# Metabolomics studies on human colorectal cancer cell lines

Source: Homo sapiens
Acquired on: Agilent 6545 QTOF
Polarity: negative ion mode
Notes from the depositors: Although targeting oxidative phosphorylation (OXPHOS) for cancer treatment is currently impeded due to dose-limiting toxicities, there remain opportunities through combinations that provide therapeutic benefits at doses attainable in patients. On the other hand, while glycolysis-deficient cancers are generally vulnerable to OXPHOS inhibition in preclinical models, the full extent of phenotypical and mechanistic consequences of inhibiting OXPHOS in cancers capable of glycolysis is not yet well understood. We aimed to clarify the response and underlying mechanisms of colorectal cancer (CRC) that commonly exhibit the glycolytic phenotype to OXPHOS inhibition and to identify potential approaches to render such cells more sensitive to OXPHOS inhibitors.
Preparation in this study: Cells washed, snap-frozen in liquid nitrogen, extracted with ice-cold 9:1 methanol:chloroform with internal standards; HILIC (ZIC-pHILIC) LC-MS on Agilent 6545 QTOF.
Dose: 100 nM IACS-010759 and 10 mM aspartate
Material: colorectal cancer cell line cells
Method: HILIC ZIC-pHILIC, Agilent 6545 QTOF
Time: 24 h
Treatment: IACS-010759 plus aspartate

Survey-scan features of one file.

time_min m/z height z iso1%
28.75 518.850 9.6e4 1 40
28.75 154.962 7.1e4 - -
28.75 232.943 6.9e4 - -
28.75 578.817 6.6e4 1 44
28.75 440.872 5.6e4 1 32
28.75 258.920 5.6e4 - -
28.75 395.867 5.4e4 - -
28.75 596.827 5.2e4 1 41
28.75 534.810 5.1e4 1 47
28.75 500.839 4.5e4 1 36
28.75 517.852 4.3e4 - -
28.75 370.867 4.2e4 1 24
28.75 352.859 4.1e4 - -
28.75 136.937 3.6e4 - -
28.75 674.805 3.1e4 1 49
28.75 700.801 3.1e4 1 55
28.75 577.819 3.0e4 - -
28.75 198.954 2.8e4 1 13
28.75 258.940 2.7e4 - -
28.75 430.834 2.6e4 1 33
28.75 439.875 2.6e4 - -
28.75 412.824 2.5e4 1 36
28.75 595.829 2.3e4 - -
28.75 499.842 2.3e4 - -
28.75 95.981 2.2e4 - -
28.75 370.888 2.1e4 1 25
28.75 656.793 2.1e4 1 55
28.75 699.802 2.0e4 - -
28.75 274.882 1.8e4 - -
28.75 778.777 1.8e4 1 71
28.75 136.951 1.7e4 - -
28.75 415.897 1.7e4 - -
28.75 638.783 1.7e4 1 43
28.75 682.789 1.6e4 1 47
28.75 455.834 1.5e4 - -
28.75 257.924 1.5e4 - -
28.75 380.905 1.3e4 1 33
28.75 430.858 1.2e4 - -
28.75 673.808 1.2e4 - -
28.75 318.886 1.2e4 - -
